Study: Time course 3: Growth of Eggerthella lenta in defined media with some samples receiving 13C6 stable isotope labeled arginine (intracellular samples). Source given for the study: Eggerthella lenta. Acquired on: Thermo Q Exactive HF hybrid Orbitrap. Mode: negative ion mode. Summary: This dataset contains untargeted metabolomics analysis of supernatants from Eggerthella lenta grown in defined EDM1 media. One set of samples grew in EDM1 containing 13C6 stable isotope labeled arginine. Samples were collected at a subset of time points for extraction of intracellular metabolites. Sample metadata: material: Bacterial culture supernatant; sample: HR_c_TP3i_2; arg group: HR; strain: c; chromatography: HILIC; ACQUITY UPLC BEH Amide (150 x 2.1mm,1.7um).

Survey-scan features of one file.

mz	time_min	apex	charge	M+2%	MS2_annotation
116.0354	8.23	7.1e5	-	-
61.9883	8.30	1.3e6	-	-
116.9210	8.30	3.4e5	-	-
91.0038	8.35	2.8e6	-	-
134.8947	8.35	2.5e5	-	-
91.0037	8.41	2.6e6	-	-
61.9883	8.42	1.1e6	-	-
61.9883	8.44	1.0e6	-	-
91.0037	8.46	2.5e6	-	-
112.9857	8.51	1.1e6	-	-
146.9387	8.51	2.1e5	-	-
145.0619	8.53	7.3e5	1	-
104.0354	8.59	1.8e7	1	1	C3H7NO3 [M-H]-
231.9318	8.59	6.2e6	-	-
116.9286	8.59	1.8e6	-	-
61.9883	8.59	1.8e6	-	-
231.0600	8.59	1.6e6	1	1
343.9951	8.59	1.2e6	1	-
244.9634	8.59	1.2e6	-	-
187.9419	8.59	1.2e6	-	-
232.9313	8.59	6.2e5	1	2
105.0387	8.59	6.1e5	-	-
172.0228	8.59	5.3e5	1	-
74.0248	8.59	4.1e5	-	-
261.9895	8.59	3.6e5	-	-
229.9374	8.59	3.3e5	1	14
309.0030	8.59	3.2e5	1	23
96.9697	8.59	2.9e5	-	-
273.9901	8.59	2.6e5	-	-
175.0183	8.59	2.3e5	-	-
217.0638	8.59	2.1e5	1	-
189.0130	8.61	9.1e5	1	1
186.9579	8.61	4.1e5	-	-
104.0544	8.61	2.3e5	-	-
91.0037	8.62	2.9e6	-	-
99.9259	8.62	2.6e5	-	-
146.9660	8.67	1.8e6	-	-
116.9209	8.69	2.6e5	-	-
146.0459	8.71	1.7e6	1	1	C5H8NO4-
61.9883	8.72	1.4e6	-	-
243.1042	8.76	1.0e6	-	-
383.2066	8.76	7.1e5	-	-
131.0826	8.76	4.1e5	1	-
355.2045	8.76	3.9e5	-	-
280.0338	8.76	3.0e5	1	-
278.0855	8.76	2.5e5	-	-
356.2080	8.76	2.1e5	-	-
180.1085	8.77	1.4e7	1	1
136.0993	8.77	5.7e6	-	-
361.2246	8.77	4.1e6	-	-
179.1053	8.77	1.3e6	-	-
360.2213	8.77	7.6e5	-	-
174.0884	8.77	6.2e5	-	-
367.0421	8.77	3.5e5	1	-
175.0917	8.77	3.3e5	1	-
135.0960	8.77	2.1e5	-	-
248.0960	8.81	2.8e5	-	-
91.0037	8.82	2.9e6	-	-
61.9883	8.86	1.3e6	-	-
116.9210	8.86	2.2e5	-	-
404.1049	8.88	4.2e5	1	3
387.1148	8.88	3.8e5	1	3
91.0037	8.97	2.5e6	-	-
146.9660	8.97	1.7e6	1	-
96.9697	9.00	2.6e5	-	-
112.9857	9.01	1.0e6	-	-
61.9883	9.06	1.1e6	-	-
91.0038	9.10	2.4e6	-	-
116.9285	9.10	1.3e6	-	-
96.9697	9.10	3.4e5	-	-
61.9883	9.12	1.2e6	-	-
116.9209	9.14	2.0e5	-	-
61.9883	9.17	1.2e6	-	-
96.9696	9.17	6.4e5	-	-
159.9653	9.19	2.7e5	-	-
232.9314	9.19	2.5e5	1	-
237.8977	9.19	2.4e5	-	-
78.9591	9.21	4.5e6	-	-
96.9696	9.24	4.8e7	1	1
194.9465	9.24	2.2e7	-	-
292.9236	9.24	9.5e6	1	3
176.9359	9.24	6.1e6	-	-
390.9006	9.24	2.0e6	-	-
142.9751	9.24	6.7e5	-	-
196.9507	9.24	3.6e5	-	-
488.8776	9.25	5.0e5	-	-
78.9591	9.27	4.2e6	-	-
117.0195	9.27	7.0e5	-	-
96.9872	9.27	6.6e5	-	-
194.9977	9.28	2.4e5	-	-
91.0037	9.28	3.3e6	-	-
116.0353	9.28	7.7e5	-	-	C4H6NO3-
96.9665	9.28	2.4e5	-	-
78.9591	9.29	3.9e6	-	-
96.9871	9.29	6.9e5	-	-
96.9519	9.29	6.5e5	-	-
96.9696	9.34	2.3e7	-	-
130.0873	9.35	2.3e5	-	-	C6H12NO2-
194.9381	9.35	2.2e5	-	-
196.8949	9.36	4.2e6	-	-
412.8825	9.36	5.2e5	-	-
178.8843	9.36	3.9e5	-	-
194.9004	9.36	2.7e5	-	-
197.8950	9.37	4.9e5	1	-
314.9055	9.37	3.1e5	-	-
231.9317	9.39	1.2e6	-	-
115.9207	9.39	2.7e5	-	-
187.9418	9.39	2.3e5	-	-
100.9336	9.39	2.1e5	-	-
112.9856	9.40	5.3e5	-	-
61.9883	9.41	7.3e5	-	-
154.0622	9.42	4.5e6	1	-	histidine, C6H9N3O2 [M-H]-
277.1015	9.43	1.5e6	-	-
225.1301	9.43	6.9e5	-	-
585.3944	9.43	6.8e5	1	-
457.2337	9.43	4.3e5	-	-
179.1245	9.44	9.6e7	-	-
136.0994	9.44	6.8e6	-	-
173.1044	9.44	6.3e6	1	-	C6H14N4O2 [M-H]-
178.1213	9.44	5.0e6	-	-
359.2566	9.44	3.3e6	-	-
405.2621	9.44	1.7e6	-	-
180.1215	9.44	1.4e6	-	-
162.0979	9.44	7.7e5	-	-
539.3885	9.44	5.1e5	-	-
131.0826	9.44	4.6e5	1	-
181.1287	9.44	4.6e5	-	-
353.2363	9.44	4.2e5	-	-
358.2533	9.44	3.6e5	-	-
135.0960	9.44	3.0e5	-	-
100.9336	9.46	6.0e5	-	-
89.0245	9.46	2.2e5	-	-
637.3661	9.47	3.9e5	-	-
96.9697	9.48	6.3e6	-	-
91.0037	9.49	2.8e6	-	-
179.1664	9.49	2.1e5	-	-
555.2108	9.49	2.0e5	-	-
61.9883	9.53	9.1e5	-	-
473.0557	9.54	2.2e5	-	-
91.0038	9.60	2.7e6	-	-
176.9360	9.60	4.4e5	-	-
194.9466	9.62	1.5e6	-	-
292.9237	9.62	3.8e5	-	-
100.9337	9.63	3.3e5	-	-
61.9883	9.65	1.2e6	-	-
159.9653	9.65	2.9e5	-	-
61.9883	9.70	1.5e6	-	-
78.9591	9.70	3.8e5	-	-
61.9883	9.74	1.4e6	-	-
116.9286	9.75	1.2e6	-	-
115.9208	9.75	1.1e6	-	-
196.8950	9.75	1.0e6	-	-
61.9883	9.76	1.5e6	-	-
112.9857	9.76	7.5e5	-	-
216.9285	9.80	2.0e5	-	-
96.9696	9.82	2.9e6	-	-
61.9883	9.83	1.5e6	-	-
89.0245	9.84	2.1e5	-	-
239.0167	9.90	6.1e6	1	9	Cystine, C6H12N2O4S2 [M-H]-
336.9939	9.90	9.1e5	-	-
96.9602	9.93	1.0e7	1	7
336.9842	9.93	2.5e5	-	-
100.9337	9.94	7.9e5	-	-
194.9275	9.95	1.1e7	1	9
91.0037	9.95	2.9e6	-	-
259.8396	9.95	1.7e6	-	-
196.8854	9.95	5.8e5	-	-
216.9095	9.95	4.9e5	-	-
260.8395	9.95	2.0e5	1	-
231.9318	9.96	3.3e6	-	-
61.9883	9.96	1.2e6	-	-
187.9419	9.96	6.4e5	1	2
232.9314	9.96	3.3e5	1	-
96.9782	9.96	2.1e5	-	-
61.9883	10.00	1.4e6	-	-
112.9857	10.01	7.0e5	-	-
78.9591	10.01	2.2e5	-	-
91.0038	10.05	2.6e6	-	-
194.9466	10.05	2.7e5	-	-
89.0245	10.05	2.1e5	-	-
96.9697	10.08	1.7e6	-	-
61.9883	10.08	1.3e6	-	-
144.9235	10.09	6.8e5	-	-
115.9208	10.14	1.2e6	-	-
96.9697	10.17	1.6e6	-	-
61.9883	10.17	1.3e6	-	-
96.9603	10.22	2.5e5	-	-
91.0037	10.23	2.5e6	-	-
61.9883	10.27	1.2e6	-	-
96.9697	10.29	1.5e6	-	-
96.9602	10.30	2.2e5	-	-
61.9883	10.38	1.1e6	-	-
91.0038	10.40	2.4e6	-	-
61.9883	10.45	1.0e6	-	-
100.9337	10.48	2.2e5	-	-
174.9562	10.59	1.5e6	-	-
173.9263	10.59	2.3e5	-	-
61.9883	10.75	9.3e5	-	-
61.9883	10.76	8.3e5	-	-
61.9883	10.87	8.6e5	-	-
91.0038	10.89	2.3e6	-	-
61.9883	10.91	6.4e5	-	-
61.9884	10.97	7.8e5	-	-
91.0037	10.99	2.2e6	-	-
61.9883	11.00	8.9e5	-	-
61.9882	11.03	6.9e5	-	-
115.9208	11.06	2.7e5	-	-
91.0037	11.13	2.1e6	-	-
61.9883	11.14	9.1e5	-	-
89.0245	11.18	2.7e5	-	-
61.9883	11.19	9.8e5	-	-
61.9883	11.27	1.0e6	-	-
89.0245	11.29	3.2e5	-	-
132.8679	11.29	2.7e5	-	-
61.9883	11.33	1.1e6	-	-
132.8679	11.39	3.5e5	-	-
91.0037	11.43	2.3e6	-	-
89.0245	11.50	3.5e5	-	-
61.9883	11.65	1.1e6	-	-
132.8679	11.66	4.2e5	-	-
61.9883	11.73	1.1e6	-	-
61.9883	11.82	1.2e6	-	-
91.0038	11.83	2.5e6	-	-
